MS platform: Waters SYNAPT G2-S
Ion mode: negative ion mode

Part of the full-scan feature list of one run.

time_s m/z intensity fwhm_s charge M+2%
361 501.1612 2.1e2 3 - -
361 929.0372 1.8e2 5 - -
361 572.3011 1.5e2 5 - -
361 508.2398 5.9e2 4 - -
361 397.2220 4.9e2 16 - -
361 346.0546 3.8e2 16 - -
361 309.1116 3.6e2 4 - -
361 886.0721 2.9e2 10 - -
361 515.2095 2.8e2 4 - -
361 501.1634 2.4e2 4 - -
361 426.0172 2.4e2 4 - -
361 806.6272 2.4e2 6 - -
361 504.1176 2.0e2 3 - -
361 408.8240 1.6e2 2 - -
362 447.2224 5.6e2 3 - -
362 906.0496 4.6e2 7 - -
362 405.1437 3.0e2 5 - -
362 395.2065 3.0e2 6 - -
362 660.2329 2.8e2 5 - -
362 1100.0611 2.2e2 5 - -
362 124.0076 2.1e2 3 - -
362 184.8768 5.7e2 4 - -
362 304.9135 4.5e2 6 - -
362 1032.0749 4.2e2 7 - -
362 195.9118 3.7e2 4 - -
362 529.0555 3.4e2 8 - -
362 890.0818 3.4e2 11 - -
362 788.8609 2.7e2 11 - -
362 898.0979 2.6e2 9 - -
362 476.8081 2.4e2 5 - -
362 386.1303 2.4e2 13 - -
362 396.8858 2.0e2 5 - -
362 360.9727 1.7e2 5 - -
362 330.8799 6.6e2 7 - -
362 210.9496 4.4e2 12 - -
362 822.0983 4.2e2 13 - -
362 443.2265 3.7e2 6 - -
362 1052.5355 3.3e2 3 - -
362 296.6167 3.2e2 7 - -
362 121.0299 3.2e2 5 - -
